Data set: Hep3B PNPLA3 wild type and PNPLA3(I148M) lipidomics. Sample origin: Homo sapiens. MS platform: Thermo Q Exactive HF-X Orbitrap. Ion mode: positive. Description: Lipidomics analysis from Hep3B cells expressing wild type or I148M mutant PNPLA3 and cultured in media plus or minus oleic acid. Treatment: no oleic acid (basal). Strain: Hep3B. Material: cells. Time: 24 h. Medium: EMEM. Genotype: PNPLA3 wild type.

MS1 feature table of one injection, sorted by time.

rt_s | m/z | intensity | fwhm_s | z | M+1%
773 | 214.4185 | 2.1e6 | 8 | - | -
773 | 793.0878 | 2.0e6 | 17 | - | -
773 | 738.6526 | 1.2e6 | 6 | - | -
773 | 658.5095 | 7.6e5 | 5 | - | -
774 | 963.9053 | 6.9e6 | 5 | 1 | 57
774 | 1488.0982 | 6.8e6 | 9 | 1 | 93
774 | 809.5871 | 5.6e6 | 14 | - | -
774 | 754.4958 | 4.7e6 | 9 | - | -
774 | 766.5362 | 4.4e6 | 10 | 1 | 57
774 | 1596.1945 | 3.1e6 | 11 | 1 | 90
774 | 643.5655 | 1.7e6 | 7 | - | -
775 | 1570.1793 | 6.0e6 | 9 | 1 | 69
775 | 760.9875 | 1.6e6 | 5 | - | -
775 | 806.5683 | 1.4e6 | 16 | - | -
775 | 683.6073 | 1.2e6 | 8 | - | -
775 | 227.0702 | 9.6e5 | 7 | - | -
776 | 866.5889 | 4.0e6 | 9 | 1 | 60
776 | 202.6512 | 7.5e5 | 6 | - | -
777 | 1557.1572 | 1.9e6 | 15 | - | -
777 | 833.5860 | 1.8e6 | 9 | - | -
777 | 864.5755 | 1.4e6 | 7 | - | -
777 | 667.6136 | 9.0e5 | 4 | - | -
777 | 817.3871 | 1.2e6 | 5 | - | -
778 | 1486.0841 | 6.5e6 | 7 | 1 | 89
778 | 1001.9061 | 1.5e6 | 9 | - | -
779 | 1502.1152 | 2.2e6 | 10 | - | -
779 | 1565.1254 | 1.7e6 | 11 | - | -
779 | 1917.3933 | 1.5e6 | 8 | - | -
779 | 1551.1193 | 1.4e6 | 16 | - | -
779 | 580.5383 | 1.3e6 | 9 | - | -
780 | 703.5735 | 1.0e6 | 16 | - | -
781 | 790.5309 | 6.7e6 | 10 | 1 | 69
781 | 631.5653 | 3.2e6 | 10 | 1 | 49
781 | 1005.8569 | 2.1e6 | 11 | 1 | 85
781 | 909.6249 | 2.1e6 | 10 | - | -
781 | 1931.8757 | 2.1e6 | 4 | 1 | 78
781 | 1928.8911 | 1.6e6 | 7 | - | -
782 | 1578.1484 | 7.1e6 | 9 | 1 | 96
782 | 762.3690 | 5.6e6 | 8 | - | -
782 | 774.8138 | 5.4e6 | 9 | - | -
782 | 775.8320 | 2.9e6 | 10 | - | -
782 | 1919.8773 | 2.6e6 | 6 | 2 | 173
782 | 986.8872 | 2.2e6 | 10 | - | -
782 | 1503.1197 | 1.7e6 | 10 | - | -
782 | 1916.3912 | 1.6e6 | 7 | - | -
782 | 768.1486 | 1.6e6 | 6 | - | -
782 | 891.5972 | 1.2e6 | 10 | - | -
782 | 965.9123 | 1.2e6 | 8 | - | -
782 | 341.3047 | 1.2e6 | 11 | - | -
782 | 1542.1418 | 1.2e6 | 13 | - | -
782 | 302.7935 | 1.1e6 | 9 | - | -
783 | 579.5351 | 3.3e6 | 9 | - | -
783 | 763.3585 | 2.5e6 | 10 | - | -
783 | 1516.1285 | 1.7e6 | 17 | 1 | 90
783 | 806.5049 | 1.6e6 | 11 | - | -
783 | 302.7893 | 1.1e6 | 15 | - | -
783 | 1558.0936 | 4.8e6 | 9 | 1 | 112
783 | 1931.3752 | 1.9e6 | 6 | 1 | 108
783 | 1547.5983 | 1.8e6 | 6 | 1 | 58
783 | 1536.6019 | 1.5e6 | 6 | - | -
783 | 1916.8937 | 1.3e6 | 7 | - | -
784 | 908.6215 | 2.7e6 | 10 | - | -
784 | 820.5855 | 2.7e6 | 9 | 1 | 60
784 | 1581.1633 | 2.4e6 | 18 | 1 | 52
784 | 534.5240 | 1.2e6 | 8 | - | -
785 | 537.5355 | 1.6e6 | 12 | - | -
785 | 1605.1670 | 1.4e6 | 14 | - | -
785 | 552.5348 | 1.0e6 | 7 | - | -
785 | 721.5493 | 6.2e5 | 10 | - | -
786 | 1562.1163 | 7.4e6 | 12 | 1 | 83
786 | 1545.1084 | 1.6e6 | 7 | - | -
786 | 540.5348 | 1.4e6 | 7 | - | -
786 | 783.6374 | 1.2e6 | 21 | - | -
787 | 754.6162 | 2.2e6 | 12 | - | -
787 | 777.5641 | 1.5e6 | 8 | - | -
787 | 339.2894 | 1.1e6 | 6 | - | -
787 | 1585.1150 | 8.6e5 | 6 | - | -
787 | 1598.2089 | 7.8e5 | 9 | - | -
788 | 653.5496 | 3.3e6 | 7 | 1 | 43
788 | 214.4168 | 1.7e6 | 15 | - | -
788 | 1550.1190 | 9.8e5 | 10 | - | -
788 | 815.5621 | 8.0e5 | 20 | - | -
788 | 759.6340 | 7.6e5 | 14 | - | -
788 | 732.5889 | 7.0e5 | 17 | - | -
789 | 658.5402 | 6.7e6 | 8 | 1 | 44
789 | 684.5560 | 5.2e6 | 9 | 1 | 50
789 | 798.5417 | 2.1e6 | 25 | - | -
789 | 816.5485 | 1.3e6 | 3 | - | -
789 | 1543.1509 | 8.7e5 | 8 | 1 | 74
789 | 663.4951 | 8.1e5 | 4 | - | -
790 | 832.5820 | 4.9e6 | 10 | 1 | 47
790 | 828.5742 | 1.8e6 | 7 | 1 | 57
790 | 761.5080 | 1.5e6 | 19 | - | -
790 | 730.5375 | 6.8e5 | 26 | - | -
790 | 706.5382 | 3.4e6 | 45 | 1 | 49
790 | 815.6254 | 2.9e6 | 12 | - | -
790 | 812.5432 | 2.2e6 | 11 | 1 | 53
790 | 804.6219 | 1.2e6 | 25 | - | -
790 | 1576.1342 | 1.1e6 | 7 | - | -
790 | 1283.8187 | 8.6e5 | 4 | - | -
790 | 1534.1797 | 7.8e5 | 6 | - | -
791 | 799.5448 | 1.3e6 | 10 | 1 | 51
791 | 1597.1967 | 8.7e5 | 10 | - | -
792 | 858.5986 | 1.2e6 | 8 | - | -
792 | 1540.1322 | 8.1e5 | 10 | - | -
792 | 826.5593 | 7.3e5 | 4 | - | -
792 | 659.5145 | 6.1e5 | 3 | - | -
793 | 1478.1137 | 9.9e5 | 13 | - | -
793 | 838.5586 | 7.7e5 | 44 | - | -
793 | 822.5960 | 7.4e5 | 7 | - | -
794 | 550.6287 | 2.5e6 | 10 | 1 | 43
794 | 786.7105 | 1.2e6 | 15 | - | -
794 | 787.6722 | 1.2e6 | 15 | - | -
794 | 1574.2014 | 1.1e6 | 21 | - | -
795 | 786.6861 | 3.1e6 | 23 | 1 | 58
795 | 882.6071 | 1.1e6 | 7 | 1 | 75
795 | 1493.1339 | 9.8e5 | 8 | - | -
795 | 836.5442 | 8.9e5 | 32 | - | -
795 | 738.6498 | 7.8e5 | 5 | - | -
795 | 1336.8558 | 7.4e5 | 5 | - | -
795 | 1357.8338 | 6.4e5 | 5 | - | -
795 | 750.5284 | 6.3e5 | 9 | - | -
796 | 1531.1510 | 5.7e6 | 8 | 1 | 40
796 | 1488.1007 | 5.5e6 | 6 | 1 | 97
796 | 1504.1313 | 3.6e6 | 10 | 1 | 99
796 | 753.5490 | 2.7e6 | 6 | 1 | 47
796 | 786.5325 | 2.6e6 | 18 | 1 | 48
796 | 313.2735 | 2.5e6 | 10 | 1 | 21
796 | 1513.1030 | 2.5e6 | 9 | - | -
796 | 566.5503 | 2.4e6 | 6 | 1 | 42
796 | 282.2790 | 2.0e6 | 8 | - | -
796 | 551.5035 | 1.5e6 | 6 | 1 | 46
796 | 795.6071 | 1.1e6 | 4 | - | -
796 | 1515.1166 | 1.1e6 | 10 | - | -
796 | 865.5797 | 8.5e5 | 11 | - | -
796 | 1535.0967 | 6.3e5 | 4 | - | -
797 | 787.5185 | 1.9e6 | 17 | 1 | 62
797 | 1552.1305 | 1.4e6 | 8 | 1 | 58
797 | 1527.1203 | 1.1e6 | 7 | - | -
797 | 1511.0885 | 9.3e5 | 4 | - | -
797 | 1519.1514 | 8.9e5 | 10 | - | -
797 | 1568.1621 | 8.7e5 | 12 | - | -
797 | 782.5056 | 8.3e5 | 8 | - | -
797 | 1479.1192 | 7.2e5 | 10 | - | -
797 | 716.5524 | 6.8e5 | 8 | - | -
797 | 752.5599 | 6.5e5 | 11 | - | -
797 | 790.6131 | 1.9e6 | 17 | - | -
797 | 688.5207 | 8.7e5 | 85 | - | -
797 | 786.1939 | 7.1e5 | 17 | - | -
797 | 775.5613 | 6.5e5 | 14 | - | -
798 | 1482.9047 | 1.6e6 | 8 | 1 | 95
798 | 1148.7671 | 1.4e6 | 7 | 1 | 48
798 | 214.4107 | 9.5e5 | 4 | - | -
798 | 783.6365 | 6.7e5 | 12 | - | -
799 | 809.6512 | 4.2e6 | 18 | 1 | 46
799 | 786.6680 | 2.5e6 | 23 | - | -
799 | 841.5788 | 1.1e6 | 19 | - | -
799 | 820.6198 | 8.3e5 | 15 | - | -
799 | 944.5574 | 6.1e5 | 8 | - | -
800 | 934.6379 | 7.8e5 | 5 | - | -
800 | 826.5594 | 7.8e5 | 13 | - | -
800 | 1001.9060 | 7.0e5 | 35 | - | -
801 | 795.6086 | 9.1e5 | 10 | - | -
802 | 840.5752 | 2.1e6 | 11 | - | -
802 | 913.5780 | 1.5e6 | 7 | - | -
802 | 341.3049 | 1.3e6 | 8 | - | -
802 | 796.0767 | 7.9e5 | 5 | - | -
803 | 891.5957 | 4.5e6 | 7 | 1 | 64
803 | 830.6385 | 1.7e6 | 18 | 1 | 60
803 | 914.5810 | 1.4e6 | 4 | - | -
803 | 819.6080 | 1.4e6 | 15 | - | -
803 | 794.1066 | 7.4e5 | 21 | - | -
803 | 713.6557 | 7.1e5 | 66 | - | -
803 | 1279.8252 | 4.7e6 | 7 | 1 | 83
803 | 793.0889 | 1.5e6 | 10 | - | -
804 | 824.5566 | 2.7e6 | 19 | 1 | 54
804 | 745.6569 | 1.4e6 | 18 | - | -
804 | 772.6408 | 1.1e6 | 11 | - | -
804 | 1543.1475 | 6.1e5 | 16 | 1 | 78
805 | 798.5979 | 4.6e6 | 29 | 1 | 56
805 | 818.6056 | 2.8e6 | 14 | - | -
805 | 664.4576 | 1.4e6 | 67 | - | -
805 | 829.6783 | 1.2e6 | 10 | 1 | 58
805 | 1006.8604 | 8.6e5 | 22 | - | -
805 | 615.5344 | 8.3e5 | 7 | - | -
806 | 1349.0568 | 1.8e6 | 9 | 1 | 72
806 | 1323.0422 | 1.1e6 | 7 | 1 | 87
807 | 691.5270 | 1.3e6 | 6 | 1 | 65
807 | 767.6028 | 7.1e5 | 24 | - | -
808 | 579.4383 | 3.5e6 | 6 | 1 | 37
808 | 686.5739 | 1.7e6 | 7 | 1 | 52
808 | 1106.7560 | 1.5e6 | 6 | 1 | 64
809 | 1103.9398 | 7.4e6 | 5 | 1 | 72
809 | 558.5092 | 5.9e6 | 7 | 1 | 45
809 | 285.2423 | 4.5e6 | 8 | 1 | 24
809 | 523.4720 | 3.5e6 | 5 | 1 | 38
809 | 806.5683 | 2.8e6 | 14 | 1 | 46
809 | 680.4802 | 1.3e6 | 66 | - | -
809 | 1309.8358 | 1.0e6 | 7 | 1 | 80
809 | 1119.9143 | 7.8e5 | 6 | 1 | 48
809 | 1098.9862 | 7.6e5 | 5 | - | -
809 | 1326.8616 | 6.8e5 | 7 | - | -
810 | 1129.9556 | 7.4e6 | 5 | 1 | 74
811 | 848.6169 | 1.3e6 | 12 | - | -
811 | 1145.9313 | 8.6e5 | 5 | 1 | 55
811 | 1125.0011 | 7.7e5 | 5 | 1 | 98
811 | 986.7153 | 6.7e5 | 6 | 1 | 75
812 | 747.6281 | 1.4e6 | 17 | - | -
812 | 1171.9450 | 1.1e6 | 6 | 1 | 48
812 | 551.4948 | 6.7e5 | 7 | - | -
813 | 1155.9714 | 7.9e6 | 6 | 1 | 81
813 | 605.4541 | 5.9e6 | 11 | 1 | 42
813 | 688.5510 | 1.7e6 | 6 | 1 | 47
813 | 1205.9864 | 1.6e6 | 6 | 1 | 91
813 | 657.5914 | 1.2e6 | 16 | - | -
813 | 672.5256 | 9.0e5 | 71 | - | -
814 | 1080.7403 | 5.3e6 | 7 | 1 | 58
814 | 655.4696 | 3.1e6 | 7 | 1 | 51
814 | 1097.7671 | 8.8e5 | 6 | 1 | 67
814 | 1102.7213 | 8.1e5 | 6 | 1 | 46
815 | 820.5841 | 6.1e6 | 8 | 1 | 54
815 | 719.5774 | 3.0e6 | 19 | - | -
815 | 1232.0034 | 1.7e6 | 6 | 1 | 69
815 | 361.2734 | 1.4e6 | 7 | - | -
815 | 1151.0149 | 1.3e6 | 6 | 1 | 100
815 | 618.5173 | 1.1e6 | 6 | - | -
815 | 662.5347 | 9.1e5 | 5 | 1 | 45
815 | 567.4981 | 8.6e5 | 7 | 1 | 38
815 | 742.6209 | 8.3e5 | 9 | 1 | 39
816 | 682.4889 | 1.2e6 | 12 | 1 | 65
816 | 1258.0190 | 7.4e5 | 11 | - | -
816 | 723.5103 | 6.8e5 | 38 | - | -
817 | 1181.9869 | 7.0e6 | 11 | 1 | 89
817 | 665.5114 | 6.7e6 | 12 | 1 | 51
817 | 934.6377 | 1.8e6 | 6 | 1 | 61
817 | 1253.8110 | 1.6e6 | 8 | 1 | 72
817 | 1177.0319 | 1.2e6 | 6 | 1 | 99
817 | 1203.0474 | 9.1e5 | 6 | - | -
817 | 571.4607 | 7.7e5 | 44 | - | -
817 | 768.3352 | 7.0e5 | 15 | - | -
818 | 718.5741 | 7.2e6 | 19 | - | -
818 | 575.5031 | 7.1e6 | 8 | 1 | 41
818 | 862.6312 | 4.0e6 | 18 | 1 | 62
818 | 663.4533 | 2.8e6 | 75 | - | -
818 | 524.5400 | 2.3e6 | 7 | 1 | 40
818 | 643.5290 | 2.1e6 | 9 | 1 | 56
818 | 780.5520 | 1.5e6 | 74 | - | -
818 | 657.5921 | 1.5e6 | 46 | 1 | 57
818 | 593.5136 | 1.2e6 | 8 | - | -
818 | 774.6674 | 1.0e6 | 20 | - | -
818 | 1197.9606 | 8.3e5 | 11 | 1 | 64
819 | 797.6532 | 5.3e6 | 14 | 1 | 50
819 | 681.4848 | 3.0e6 | 12 | - | -
819 | 816.5754 | 2.8e6 | 13 | 1 | 49
819 | 653.5493 | 1.2e6 | 6 | - | -
819 | 617.5503 | 9.0e5 | 9 | - | -
819 | 1375.0743 | 8.8e5 | 13 | 1 | 80
819 | 1259.0226 | 8.7e5 | 8 | - | -
819 | 1564.1289 | 8.1e5 | 5 | 1 | 60
819 | 780.9424 | 7.2e5 | 15 | - | -
820 | 1208.0025 | 5.9e6 | 7 | 1 | 82
820 | 702.5420 | 3.4e6 | 12 | 1 | 42
820 | 774.6836 | 1.2e6 | 24 | 1 | 49
820 | 774.5344 | 1.0e6 | 19 | - | -
820 | 1204.0490 | 7.0e5 | 5 | - | -
820 | 629.5502 | 5.6e6 | 7 | 1 | 53
820 | 792.5507 | 4.5e6 | 8 | 1 | 53
820 | 1132.7715 | 2.7e6 | 7 | 1 | 69
820 | 1540.1311 | 1.3e6 | 6 | 1 | 87
820 | 1582.1785 | 7.8e5 | 7 | 1 | 90
821 | 591.5344 | 2.4e6 | 10 | 1 | 43
821 | 860.6135 | 2.0e6 | 18 | - | -
821 | 728.5588 | 1.8e6 | 11 | 1 | 45
821 | 813.5497 | 9.4e5 | 42 | - | -
821 | 781.5558 | 9.0e5 | 55 | - | -
821 | 1502.1173 | 8.0e5 | 6 | 1 | 87
821 | 1401.0891 | 7.7e5 | 12 | 1 | 106
821 | 1570.1766 | 7.1e5 | 11 | - | -
821 | 1149.7971 | 6.9e5 | 8 | - | -
821 | 1427.1034 | 6.1e5 | 8 | 1 | 84
822 | 691.5271 | 2.1e6 | 7 | 1 | 53
822 | 1544.1632 | 1.3e6 | 8 | 1 | 93
822 | 1389.0906 | 1.1e6 | 8 | 1 | 98
822 | 858.5978 | 8.2e5 | 15 | 1 | 60
822 | 1349.0579 | 6.6e5 | 8 | - | -
823 | 834.5980 | 7.8e6 | 19 | - | -
823 | 686.5730 | 3.4e6 | 7 | 1 | 49
823 | 754.5355 | 2.1e6 | 12 | 1 | 51
823 | 774.5174 | 1.2e6 | 22 | - | -
823 | 1363.0749 | 9.3e5 | 12 | 1 | 81
823 | 669.5459 | 6.5e5 | 8 | - | -
823 | 812.5278 | 6.4e5 | 13 | - | -
824 | 822.5973 | 4.9e6 | 18 | - | -
824 | 861.6176 | 1.0e6 | 17 | - | -
824 | 818.6400 | 7.2e5 | 13 | - | -
824 | 856.6530 | 6.1e5 | 13 | - | -
825 | 850.5710 | 9.2e5 | 16 | 1 | 58
826 | 835.6020 | 4.5e6 | 17 | - | -
826 | 815.6256 | 3.7e6 | 19 | - | -
826 | 850.6315 | 1.7e6 | 31 | 1 | 58
827 | 823.6011 | 2.6e6 | 17 | - | -
827 | 712.5876 | 7.9e5 | 9 | 1 | 40
828 | 1263.8302 | 1.9e6 | 7 | 1 | 72
828 | 922.6365 | 6.9e5 | 6 | - | -
828 | 645.5812 | 6.3e5 | 8 | 1 | 43
828 | 819.6385 | 6.2e5 | 12 | - | -
831 | 771.6363 | 2.2e6 | 25 | 1 | 43
831 | 438.3788 | 7.5e5 | 74 | - | -
831 | 452.3944 | 6.2e5 | 45 | - | -
832 | 794.6057 | 3.8e6 | 17 | 1 | 52
832 | 918.6875 | 9.6e5 | 7 | 1 | 62
832 | 804.5494 | 9.0e5 | 5 | 1 | 40
832 | 890.6367 | 8.5e5 | 8 | 1 | 59
832 | 847.6897 | 6.2e5 | 13 | 1 | 53
833 | 824.6156 | 3.7e6 | 19 | 1 | 58
833 | 842.5909 | 2.2e6 | 10 | - | -
833 | 970.7183 | 8.1e5 | 8 | 1 | 71
833 | 641.5486 | 7.3e5 | 6 | - | -
834 | 1106.7556 | 3.5e6 | 7 | 1 | 61
834 | 778.5751 | 2.6e6 | 8 | 1 | 50
834 | 550.5539 | 1.5e6 | 5 | 1 | 41
834 | 604.5065 | 1.2e6 | 7 | 1 | 42
835 | 631.4697 | 5.3e6 | 7 | 1 | 39
835 | 1181.0393 | 3.1e6 | 6 | 1 | 72
835 | 313.2735 | 2.7e6 | 6 | 1 | 17
835 | 610.5850 | 2.0e6 | 8 | 1 | 52
835 | 1207.9944 | 2.0e6 | 7 | 1 | 98
835 | 868.6062 | 1.1e6 | 10 | 1 | 41
835 | 530.5294 | 1.0e6 | 5 | 1 | 31
835 | 264.2685 | 7.3e5 | 7 | - | -
836 | 337.2735 | 4.1e6 | 6 | 1 | 27
836 | 820.6219 | 3.1e6 | 26 | 1 | 54
836 | 339.2893 | 2.8e6 | 8 | 1 | 17
836 | 575.5033 | 2.3e6 | 6 | 1 | 40
836 | 843.5946 | 1.0e6 | 13 | 1 | 28
836 | 619.5297 | 9.4e5 | 8 | 1 | 50
836 | 666.6013 | 9.1e5 | 61 | - | -
836 | 700.6068 | 6.7e5 | 55 | - | -
837 | 826.6314 | 3.4e6 | 31 | - | -
837 | 1234.0186 | 2.8e6 | 6 | 1 | 80
837 | 601.5190 | 2.0e6 | 6 | 1 | 41
837 | 1207.0547 | 1.8e6 | 7 | 1 | 59
837 | 1279.8251 | 1.1e6 | 7 | 1 | 68
838 | 657.4854 | 4.9e6 | 8 | 1 | 37
838 | 719.6497 | 6.1e5 | 43 | - | -
839 | 274.2738 | 2.3e6 | 60 | 1 | 24
839 | 468.3894 | 6.4e5 | 66 | - | -
839 | 1260.0339 | 1.2e6 | 7 | 1 | 96
839 | 708.6091 | 8.5e5 | 31 | - | -
840 | 876.8020 | 9.2e5 | 5 | - | -
840 | 1006.8603 | 9.0e5 | 39 | - | -
840 | 902.8176 | 8.2e5 | 6 | - | -
841 | 1237.8148 | 3.6e6 | 7 | 1 | 76
841 | 729.6611 | 1.8e6 | 31 | 1 | 42
841 | 1259.7958 | 7.9e5 | 6 | 1 | 59
841 | 271.1514 | 7.5e5 | 28 | - | -
841 | 1254.8420 | 7.2e5 | 6 | 1 | 73
842 | 721.5930 | 3.2e6 | 27 | 1 | 30
842 | 1027.9128 | 1.3e6 | 20 | 1 | 75
842 | 1011.9059 | 1.2e6 | 16 | 1 | 61
843 | 723.6018 | 3.7e6 | 35 | 1 | 48
843 | 745.6556 | 3.5e6 | 22 | 1 | 45
843 | 707.6053 | 1.7e6 | 31 | - | -
843 | 666.6584 | 8.8e5 | 67 | - | -
843 | 352.2456 | 6.2e5 | 36 | - | -
844 | 1005.8566 | 1.5e6 | 35 | - | -
845 | 313.3211 | 8.8e5 | 56 | - | -
846 | 720.5897 | 7.2e6 | 27 | - | -
846 | 686.5743 | 1.8e6 | 10 | 1 | 52
846 | 707.4964 | 9.8e5 | 15 | 1 | 56
846 | 944.7022 | 7.4e5 | 7 | 1 | 54
847 | 772.6209 | 2.3e6 | 27 | 1 | 49
847 | 818.5664 | 2.1e6 | 7 | 1 | 48
847 | 691.5272 | 2.0e6 | 9 | 1 | 55
847 | 665.6552 | 1.9e6 | 65 | - | -
847 | 655.5655 | 1.5e6 | 7 | 1 | 42
847 | 641.5973 | 1.2e6 | 12 | 1 | 48
847 | 658.6244 | 8.8e5 | 15 | 1 | 54
848 | 640.5630 | 7.5e5 | 7 | 1 | 59
849 | 846.6000 | 3.5e6 | 8 | 1 | 52
849 | 665.5983 | 1.9e6 | 61 | - | -
849 | 712.5872 | 1.4e6 | 7 | 1 | 60
849 | 369.3515 | 1.2e6 | 9 | 1 | 31
849 | 717.5424 | 1.2e6 | 7 | - | -
849 | 618.5816 | 6.5e5 | 7 | 1 | 52
850 | 768.5880 | 1.4e6 | 24 | 1 | 46
850 | 1566.1462 | 7.6e5 | 5 | 1 | 72
850 | 704.6306 | 6.9e5 | 53 | - | -
850 | 527.4346 | 6.1e5 | 66 | - | -
850 | 792.5509 | 5.4e6 | 7 | 1 | 45
850 | 888.6467 | 1.8e6 | 16 | 1 | 51
850 | 633.5813 | 1.2e6 | 7 | 1 | 48
850 | 910.6366 | 9.9e5 | 8 | 1 | 74
850 | 868.1999 | 6.1e5 | 7 | 1 | 56
851 | 629.5501 | 4.2e6 | 7 | 1 | 52
851 | 1540.1313 | 1.2e6 | 5 | 1 | 113
851 | 1353.8618 | 1.2e6 | 8 | 1 | 104
851 | 814.5304 | 6.8e5 | 7 | 1 | 36
852 | 860.6139 | 1.4e6 | 14 | 1 | 55
852 | 687.6313 | 1.4e6 | 65 | - | -
